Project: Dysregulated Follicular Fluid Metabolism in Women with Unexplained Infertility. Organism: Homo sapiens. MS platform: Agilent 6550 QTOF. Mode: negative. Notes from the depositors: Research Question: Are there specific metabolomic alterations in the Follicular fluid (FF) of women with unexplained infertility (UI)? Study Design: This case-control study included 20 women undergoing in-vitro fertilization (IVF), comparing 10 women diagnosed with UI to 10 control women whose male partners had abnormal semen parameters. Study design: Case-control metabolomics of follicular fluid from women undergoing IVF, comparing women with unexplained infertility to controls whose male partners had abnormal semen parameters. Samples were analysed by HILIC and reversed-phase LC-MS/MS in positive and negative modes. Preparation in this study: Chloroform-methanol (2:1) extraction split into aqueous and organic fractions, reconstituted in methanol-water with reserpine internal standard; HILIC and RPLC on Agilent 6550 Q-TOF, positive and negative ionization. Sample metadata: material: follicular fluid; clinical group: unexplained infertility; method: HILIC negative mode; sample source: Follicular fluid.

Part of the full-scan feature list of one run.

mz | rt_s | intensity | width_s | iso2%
691.0032 | 1250 | 1.1e3 | 157 | -
747.0123 | 1250 | 1.1e3 | 22 | -
298.9916 | 1250 | 1.1e3 | 48 | -
361.0987 | 1250 | 1.1e3 | 92 | -
842.0175 | 1250 | 1.0e3 | 47 | -
306.9806 | 1250 | 1.0e3 | 40 | -
663.0072 | 1250 | 1.0e3 | 26 | -
992.0289 | 1250 | 9.1e2 | 66 | -
362.9918 | 1250 | 8.8e2 | 16 | -
872.0210 | 1250 | 8.0e2 | 59 | -
328.9807 | 1253 | 1.5e3 | 46 | -
320.9939 | 1253 | 1.5e3 | 40 | -
953.0251 | 1253 | 1.5e3 | 92 | -
959.0254 | 1253 | 1.4e3 | 82 | -
935.0265 | 1253 | 1.4e3 | 130 | 98
631.0059 | 1253 | 1.4e3 | 54 | -
915.0213 | 1253 | 1.3e3 | 60 | -
649.0071 | 1253 | 1.3e3 | 82 | -
883.0187 | 1253 | 1.3e3 | 54 | -
835.0146 | 1253 | 1.3e3 | 117 | -
677.0074 | 1253 | 1.2e3 | 57 | -
755.0057 | 1253 | 1.2e3 | 70 | -
925.0169 | 1253 | 1.2e3 | 63 | -
867.0160 | 1253 | 1.2e3 | 52 | -
821.0125 | 1253 | 1.2e3 | 74 | -
616.0473 | 1253 | 1.2e3 | 34 | -
629.0019 | 1253 | 1.2e3 | 18 | -
705.0022 | 1253 | 1.2e3 | 163 | -
617.0034 | 1253 | 1.1e3 | 38 | -
568.9992 | 1253 | 1.1e3 | 38 | -
739.0072 | 1253 | 1.1e3 | 64 | -
669.0087 | 1253 | 1.1e3 | 35 | -
444.9947 | 1253 | 1.1e3 | 27 | -
723.0051 | 1253 | 1.1e3 | 73 | -
848.9179 | 1253 | 1.1e3 | 11 | -
329.9947 | 1253 | 1.1e3 | 25 | -
946.0250 | 1253 | 1.1e3 | 46 | -
563.0027 | 1253 | 1.0e3 | 14 | -
524.9907 | 1253 | 1.0e3 | 38 | -
472.9899 | 1253 | 1.0e3 | 20 | -
389.1151 | 1253 | 1.0e3 | 27 | -
928.0310 | 1253 | 9.1e2 | 18 | -
962.0269 | 1253 | 8.9e2 | 37 | -
986.0322 | 1253 | 8.7e2 | 50 | -
808.0184 | 1253 | 8.6e2 | 22 | -
250.9910 | 1256 | 1.7e3 | 25 | -
875.0149 | 1256 | 1.4e3 | 84 | -
943.0217 | 1256 | 1.4e3 | 126 | -
801.0160 | 1256 | 1.4e3 | 179 | -
769.0105 | 1256 | 1.3e3 | 34 | -
218.9849 | 1256 | 1.3e3 | 28 | -
767.0079 | 1256 | 1.3e3 | 109 | -
751.0122 | 1256 | 1.3e3 | 273 | -
647.0018 | 1256 | 1.2e3 | 69 | -
845.0125 | 1256 | 1.2e3 | 67 | -
757.0126 | 1256 | 1.2e3 | 128 | -
717.0091 | 1256 | 1.2e3 | 217 | -
701.0073 | 1256 | 1.2e3 | 158 | -
314.9949 | 1256 | 1.1e3 | 21 | -
557.0046 | 1256 | 1.1e3 | 27 | -
695.0052 | 1256 | 1.1e3 | 70 | -
828.0224 | 1256 | 1.0e3 | 46 | -
600.9997 | 1256 | 9.7e2 | 102 | -
571.0024 | 1256 | 9.4e2 | 28 | -
549.0004 | 1256 | 9.2e2 | 83 | -
384.9956 | 1256 | 9.1e2 | 14 | -
555.0017 | 1256 | 9.1e2 | 17 | -
428.9947 | 1256 | 8.9e2 | 14 | -
490.9927 | 1256 | 8.9e2 | 34 | -
918.0212 | 1256 | 8.7e2 | 42 | -
266.9843 | 1257 | 1.6e3 | 102 | -
965.0289 | 1257 | 1.5e3 | 122 | 86
903.0198 | 1257 | 1.4e3 | 75 | -
623.0006 | 1257 | 1.4e3 | 171 | -
975.0303 | 1257 | 1.4e3 | 159 | -
849.0106 | 1257 | 1.4e3 | 93 | -
811.0169 | 1257 | 1.3e3 | 111 | 104
779.0108 | 1257 | 1.2e3 | 89 | -
905.0256 | 1257 | 1.2e3 | 145 | -
396.9955 | 1257 | 1.1e3 | 20 | -
645.0075 | 1257 | 1.1e3 | 22 | -
737.0121 | 1257 | 1.1e3 | 30 | -
530.9959 | 1257 | 1.1e3 | 48 | -
597.0004 | 1257 | 1.1e3 | 26 | -
952.0259 | 1257 | 1.0e3 | 42 | -
908.0269 | 1257 | 8.5e2 | 75 | -
860.0237 | 1257 | 8.5e2 | 57 | -
818.0188 | 1257 | 8.5e2 | 15 | -
824.0184 | 1257 | 8.2e2 | 36 | -
947.0271 | 1261 | 1.5e3 | 119 | -
863.0197 | 1261 | 1.4e3 | 133 | -
855.0138 | 1261 | 1.3e3 | 59 | -
278.9851 | 1261 | 1.3e3 | 79 | -
809.0146 | 1261 | 1.3e3 | 70 | -
933.0211 | 1261 | 1.3e3 | 78 | -
234.9821 | 1261 | 1.3e3 | 18 | -
923.0215 | 1261 | 1.3e3 | 48 | -
841.0172 | 1261 | 1.2e3 | 111 | -
891.0200 | 1261 | 1.2e3 | 100 | -
747.0057 | 1261 | 1.2e3 | 34 | -
803.0106 | 1261 | 1.2e3 | 108 | -
589.0032 | 1261 | 1.1e3 | 43 | -
683.0107 | 1261 | 1.1e3 | 167 | -
587.0017 | 1261 | 9.6e2 | 106 | -
364.9965 | 1261 | 9.3e2 | 33 | -
974.0307 | 1261 | 9.1e2 | 18 | -
990.0294 | 1261 | 9.0e2 | 51 | -
896.0198 | 1261 | 8.9e2 | 28 | -
573.0010 | 1261 | 8.7e2 | 21 | -
890.0222 | 1261 | 8.6e2 | 39 | -
740.0153 | 1261 | 8.5e2 | 30 | -
958.0319 | 1261 | 8.4e2 | 26 | -
221.0811 | 1264 | 1.7e3 | 16 | -
939.0207 | 1264 | 1.6e3 | 81 | -
106.0021 | 1264 | 1.6e3 | 13 | -
161.0071 | 1264 | 1.5e3 | 18 | -
991.0281 | 1264 | 1.5e3 | 86 | -
831.0129 | 1264 | 1.4e3 | 111 | -
931.0224 | 1264 | 1.4e3 | 27 | -
969.0276 | 1264 | 1.4e3 | 119 | 99
913.0195 | 1264 | 1.3e3 | 92 | -
921.0201 | 1264 | 1.3e3 | 68 | -
789.0093 | 1264 | 1.3e3 | 71 | -
759.0137 | 1264 | 1.3e3 | 78 | -
861.0153 | 1264 | 1.2e3 | 167 | -
491.3348 | 1264 | 1.2e3 | 14 | -
981.0348 | 1264 | 1.2e3 | 108 | 104
251.0280 | 1264 | 1.2e3 | 22 | -
741.0080 | 1264 | 1.2e3 | 97 | -
721.0126 | 1264 | 1.2e3 | 15 | -
452.9951 | 1264 | 9.9e2 | 35 | -
184.9818 | 1264 | 9.9e2 | 48 | -
361.0957 | 1264 | 9.4e2 | 22 | -
916.0291 | 1264 | 9.4e2 | 39 | -
558.1960 | 1264 | 9.2e2 | 57 | -
322.9915 | 1264 | 9.1e2 | 22 | -
988.0343 | 1264 | 8.9e2 | 60 | -
926.0280 | 1264 | 8.9e2 | 28 | -
954.0294 | 1264 | 8.9e2 | 55 | -
950.0259 | 1264 | 8.7e2 | 36 | -
830.0198 | 1264 | 8.3e2 | 18 | -
902.0199 | 1264 | 8.2e2 | 54 | -
955.0236 | 1266 | 1.6e3 | 88 | -
945.0215 | 1266 | 1.5e3 | 57 | -
909.0199 | 1266 | 1.3e3 | 102 | -
979.0304 | 1266 | 1.3e3 | 141 | -
907.0259 | 1266 | 1.3e3 | 106 | -
897.0253 | 1266 | 1.3e3 | 106 | -
186.9795 | 1266 | 1.2e3 | 12 | -
477.3198 | 1266 | 1.2e3 | 17 | -
416.9998 | 1266 | 1.2e3 | 22 | -
879.0200 | 1266 | 1.2e3 | 145 | -
773.0069 | 1266 | 1.1e3 | 105 | -
605.0015 | 1266 | 9.9e2 | 45 | -
942.0253 | 1266 | 8.4e2 | 16 | -
960.0281 | 1266 | 8.2e2 | 65 | -
972.0299 | 1266 | 8.2e2 | 46 | -
876.0188 | 1266 | 8.2e2 | 7 | -
400.9885 | 1267 | 1.0e3 | 14 | -
700.9011 | 1267 | 9.8e2 | 15 | -
978.0252 | 1267 | 9.6e2 | 56 | -
976.0303 | 1267 | 9.6e2 | 86 | -
310.9882 | 1267 | 8.8e2 | 13 | -
431.1671 | 1271 | 1.2e3 | 139 | -
366.9352 | 1275 | 1.3e3 | 14 | -
794.9466 | 1275 | 1.2e3 | 12 | -
844.9399 | 1275 | 1.0e3 | 7 | -
562.8648 | 1277 | 1.5e3 | 8 | -
534.9171 | 1277 | 1.1e3 | 7 | -
479.2765 | 1277 | 8.4e2 | 16 | -
680.9520 | 1277 | 8.3e2 | 8 | -
246.0529 | 1277 | 7.2e2 | 8 | -
200.9509 | 1277 | 6.9e2 | 7 | -
744.9473 | 1278 | 1.3e3 | 11 | -
348.8639 | 1279 | 1.6e3 | 64 | -
694.9521 | 1279 | 1.3e3 | 15 | -
432.9894 | 1279 | 7.3e2 | 11 | -
443.1662 | 1280 | 1.2e3 | 267 | -
580.9736 | 1280 | 1.1e3 | 8 | -
502.2057 | 1280 | 1.1e3 | 75 | -
480.9697 | 1282 | 1.6e3 | 11 | -
372.1289 | 1282 | 7.7e2 | 20 | -
430.9726 | 1286 | 1.6e3 | 9 | -
373.0883 | 1286 | 1.4e3 | 41 | -
262.9863 | 1286 | 1.2e3 | 13 | -
831.0103 | 1286 | 1.1e3 | 22 | -
328.9838 | 1286 | 1.1e3 | 20 | -
617.3507 | 1286 | 1.0e3 | 10 | -
755.0143 | 1286 | 1.0e3 | 44 | -
607.0078 | 1286 | 1.0e3 | 76 | -
739.0038 | 1286 | 9.0e2 | 13 | -
599.0065 | 1286 | 8.6e2 | 25 | -
577.0040 | 1286 | 7.9e2 | 11 | -
928.0326 | 1286 | 7.3e2 | 14 | -
451.3198 | 1288 | 1.2e3 | 28 | -
310.9911 | 1288 | 1.1e3 | 14 | -
699.0091 | 1288 | 1.1e3 | 35 | -
809.0153 | 1288 | 1.0e3 | 34 | -
340.9805 | 1288 | 9.9e2 | 14 | -
308.9951 | 1288 | 8.8e2 | 14 | -
390.9894 | 1288 | 8.8e2 | 25 | -
966.0383 | 1288 | 8.6e2 | 14 | -
866.0290 | 1288 | 8.2e2 | 18 | -
412.9969 | 1288 | 7.9e2 | 16 | -
627.0091 | 1288 | 7.7e2 | 22 | -
126.0283 | 1289 | 1.2e3 | 46 | -
775.0102 | 1289 | 1.2e3 | 150 | -
793.0070 | 1289 | 1.1e3 | 33 | -
292.9843 | 1289 | 1.1e3 | 29 | -
332.9967 | 1289 | 1.1e3 | 42 | -
254.9841 | 1289 | 1.1e3 | 44 | -
208.9813 | 1289 | 9.1e2 | 19 | -
502.9989 | 1289 | 8.8e2 | 34 | -
711.0109 | 1289 | 8.5e2 | 48 | -
894.0338 | 1289 | 8.3e2 | 22 | -
644.9955 | 1289 | 8.2e2 | 17 | -
964.0333 | 1289 | 7.9e2 | 34 | -
162.9988 | 1292 | 1.5e3 | 21 | -
218.9853 | 1292 | 1.4e3 | 15 | -
233.0061 | 1292 | 1.4e3 | 13 | -
244.9838 | 1292 | 1.4e3 | 25 | -
349.2374 | 1292 | 1.2e3 | 12 | -
903.0313 | 1292 | 1.2e3 | 21 | -
667.0018 | 1292 | 1.0e3 | 29 | -
685.0063 | 1292 | 9.8e2 | 32 | -
358.9935 | 1292 | 8.9e2 | 30 | -
705.0126 | 1292 | 8.7e2 | 26 | -
288.9896 | 1292 | 8.7e2 | 19 | -
356.9919 | 1292 | 7.9e2 | 15 | -
886.0255 | 1292 | 7.6e2 | 38 | -
168.9868 | 1296 | 1.5e3 | 17 | -
411.1530 | 1296 | 1.3e3 | 15 | -
188.9952 | 1296 | 1.1e3 | 27 | -
490.9602 | 1296 | 1.1e3 | 34 | -
917.0358 | 1296 | 1.1e3 | 41 | -
236.9951 | 1296 | 1.0e3 | 26 | -
331.2450 | 1296 | 9.9e2 | 75 | -
723.0116 | 1296 | 9.9e2 | 22 | -
713.0142 | 1296 | 9.7e2 | 87 | -
557.0052 | 1296 | 9.6e2 | 56 | -
463.0015 | 1296 | 9.4e2 | 38 | -
388.9885 | 1296 | 9.3e2 | 25 | -
721.0146 | 1296 | 8.9e2 | 27 | -
547.0078 | 1296 | 8.9e2 | 23 | -
986.0433 | 1296 | 8.9e2 | 18 | -
603.0064 | 1296 | 8.9e2 | 79 | -
417.2042 | 1296 | 8.4e2 | 23 | -
432.9957 | 1296 | 8.3e2 | 80 | -
564.9948 | 1296 | 8.2e2 | 37 | -
328.9879 | 1296 | 8.2e2 | 18 | -
922.0310 | 1296 | 8.0e2 | 31 | -
994.0397 | 1296 | 7.7e2 | 43 | -
169.0101 | 1296 | 7.5e2 | 17 | -
415.1292 | 1300 | 1.3e3 | 78 | -
178.9920 | 1300 | 1.1e3 | 58 | -
228.9878 | 1300 | 1.1e3 | 54 | -
409.2660 | 1300 | 1.0e3 | 35 | -
372.9943 | 1300 | 1.0e3 | 21 | -
741.0122 | 1300 | 1.0e3 | 18 | -
637.0089 | 1300 | 9.0e2 | 27 | -
629.0032 | 1300 | 8.8e2 | 26 | -
573.0054 | 1300 | 8.4e2 | 31 | -
400.9965 | 1300 | 8.4e2 | 25 | -
118.9903 | 1301 | 1.6e3 | 14 | -
959.0303 | 1301 | 1.4e3 | 63 | -
204.9872 | 1301 | 1.4e3 | 58 | -
477.2133 | 1301 | 1.3e3 | 11 | -
154.9910 | 1301 | 1.3e3 | 58 | -
909.0293 | 1301 | 1.2e3 | 77 | -
869.0243 | 1301 | 1.1e3 | 93 | -
507.3819 | 1301 | 1.1e3 | 34 | -
589.0068 | 1301 | 1.0e3 | 90 | -
224.9960 | 1301 | 1.0e3 | 31 | -
290.9835 | 1301 | 9.7e2 | 28 | -
338.9914 | 1301 | 9.5e2 | 42 | -
256.9828 | 1301 | 9.3e2 | 24 | -
405.0000 | 1301 | 8.9e2 | 31 | -
530.9953 | 1301 | 8.5e2 | 18 | -
633.0096 | 1301 | 8.5e2 | 25 | -
182.9873 | 1303 | 1.4e3 | 21 | -
237.1130 | 1303 | 1.1e3 | 9 | -
855.0236 | 1303 | 1.1e3 | 101 | -
142.9899 | 1303 | 1.0e3 | 57 | -
226.9923 | 1303 | 1.0e3 | 25 | -
781.0190 | 1303 | 1.0e3 | 68 | -
220.9813 | 1303 | 1.0e3 | 22 | -
593.0068 | 1303 | 9.5e2 | 88 | -
831.0258 | 1303 | 9.4e2 | 15 | -
835.0310 | 1303 | 9.4e2 | 32 | -
537.2477 | 1303 | 8.9e2 | 22 | -
773.0152 | 1303 | 8.7e2 | 29 | -
924.0385 | 1303 | 8.3e2 | 9 | -
373.0816 | 1307 | 1.4e3 | 55 | -
216.9875 | 1307 | 1.3e3 | 107 | -
389.1177 | 1307 | 1.1e3 | 41 | -
166.9932 | 1307 | 1.1e3 | 10 | -
183.0071 | 1307 | 1.0e3 | 9 | -
912.0277 | 1307 | 1.0e3 | 81 | -
511.0009 | 1307 | 9.5e2 | 61 | -
209.0062 | 1307 | 9.5e2 | 22 | -
619.0065 | 1307 | 9.5e2 | 33 | -
479.2776 | 1309 | 1.6e3 | 20 | -
523.2402 | 1309 | 1.3e3 | 29 | -
481.2923 | 1309 | 1.2e3 | 14 | -
530.2030 | 1309 | 1.1e3 | 254 | -
991.0388 | 1309 | 1.0e3 | 62 | -
809.0217 | 1309 | 9.7e2 | 48 | -
689.0125 | 1309 | 9.6e2 | 80 | -
679.0131 | 1309 | 9.3e2 | 55 | -
236.1003 | 1309 | 9.0e2 | 33 | -
950.0353 | 1309 | 7.5e2 | 27 | -
401.1148 | 1310 | 1.7e3 | 41 | -
955.0365 | 1310 | 1.2e3 | 70 | -
327.0087 | 1310 | 1.1e3 | 78 | -
496.9979 | 1310 | 1.1e3 | 69 | -
637.0148 | 1310 | 1.0e3 | 27 | -
380.9909 | 1310 | 9.6e2 | 23 | -
767.0141 | 1310 | 9.6e2 | 42 | -
581.0022 | 1310 | 8.8e2 | 47 | -
303.1956 | 1313 | 1.3e3 | 36 | -
182.9860 | 1313 | 1.3e3 | 32 | -
761.0154 | 1313 | 1.0e3 | 66 | -
489.1556 | 1313 | 9.7e2 | 16 | -
669.0122 | 1313 | 8.7e2 | 45 | -
543.0043 | 1313 | 8.7e2 | 74 | -
737.0062 | 1313 | 8.4e2 | 48 | -
928.0307 | 1313 | 7.4e2 | 45 | -
697.0047 | 1314 | 8.3e2 | 21 | -
183.0054 | 1317 | 1.1e3 | 28 | -
777.0219 | 1317 | 9.6e2 | 48 | -
372.1217 | 1317 | 9.6e2 | 26 | -
330.0845 | 1317 | 8.3e2 | 31 | -
434.9996 | 1317 | 8.0e2 | 16 | -
513.0046 | 1317 | 6.7e2 | 9 | -
602.4403 | 1321 | 1.2e3 | 17 | -
785.0169 | 1321 | 1.0e3 | 67 | -
517.0003 | 1321 | 8.3e2 | 37 | -
966.0353 | 1321 | 7.9e2 | 13 | -
705.0199 | 1321 | 7.6e2 | 20 | -
884.0299 | 1321 | 7.6e2 | 21 | -
382.9915 | 1321 | 7.4e2 | 19 | -
964.0408 | 1321 | 7.3e2 | 18 | -
515.0059 | 1321 | 6.7e2 | 20 | -
290.9800 | 1322 | 9.2e2 | 10 | -
743.0028 | 1322 | 8.4e2 | 21 | -
587.0016 | 1322 | 8.2e2 | 20 | -
960.0306 | 1322 | 7.4e2 | 9 | -
819.0245 | 1323 | 9.3e2 | 53 | -
338.2036 | 1323 | 8.8e2 | 33 | -
467.0008 | 1323 | 8.6e2 | 29 | -
842.0322 | 1323 | 6.8e2 | 16 | -
237.0737 | 1324 | 1.7e3 | 18 | -
144.9896 | 1324 | 1.6e3 | 16 | -
735.0082 | 1324 | 1.1e3 | 37 | -
903.0276 | 1324 | 9.7e2 | 45 | -
111.0065 | 1324 | 8.5e2 | 12 | -
470.9975 | 1324 | 7.2e2 | 19 | -
400.9982 | 1324 | 7.0e2 | 33 | -
335.1840 | 1324 | 6.7e2 | 9 | -
799.0171 | 1327 | 1.1e3 | 18 | -
388.9866 | 1327 | 9.6e2 | 12 | -
902.0304 | 1327 | 8.9e2 | 32 | -
283.1335 | 1327 | 8.7e2 | 35 | -
976.0267 | 1327 | 7.2e2 | 17 | -
196.8391 | 1330 | 1.6e3 | 14 | -
691.4561 | 1330 | 1.6e3 | 20 | -
198.8361 | 1330 | 1.3e3 | 11 | -
152.9916 | 1330 | 1.0e3 | 14 | -
685.0096 | 1330 | 9.4e2 | 12 | -
567.0055 | 1330 | 8.0e2 | 36 | -
196.9818 | 1330 | 7.7e2 | 14 | -
695.0120 | 1330 | 7.0e2 | 13 | -
287.1178 | 1333 | 1.7e3 | 21 | -
926.0326 | 1333 | 8.8e2 | 27 | -
629.0045 | 1333 | 7.9e2 | 29 | -
573.0082 | 1333 | 7.6e2 | 17 | -
531.0026 | 1333 | 7.6e2 | 32 | -
295.1329 | 1334 | 1.1e3 | 45 | -
266.9885 | 1334 | 1.0e3 | 17 | -
544.9990 | 1334 | 9.4e2 | 61 | -
551.2655 | 1334 | 8.7e2 | 8 | -
741.0165 | 1334 | 8.5e2 | 58 | -
290.9843 | 1334 | 8.0e2 | 31 | -
435.0040 | 1334 | 7.8e2 | 13 | -
622.9939 | 1334 | 7.8e2 | 18 | -
666.0376 | 1334 | 7.4e2 | 41 | -
208.9788 | 1334 | 7.0e2 | 24 | -
417.2015 | 1334 | 6.9e2 | 8 | -
711.0160 | 1335 | 8.4e2 | 14 | -
361.1038 | 1335 | 8.4e2 | 24 | -
723.0168 | 1335 | 8.0e2 | 43 | -
681.0145 | 1338 | 9.9e2 | 44 | -
797.0100 | 1338 | 9.5e2 | 20 | -
992.0384 | 1338 | 8.7e2 | 39 | -
685.0183 | 1338 | 8.4e2 | 22 | -
617.0125 | 1338 | 7.9e2 | 54 | -
330.0753 | 1338 | 7.9e2 | 17 | -
298.9898 | 1338 | 7.5e2 | 23 | -
832.0242 | 1338 | 7.2e2 | 33 | -
697.0159 | 1341 | 1.1e3 | 63 | -
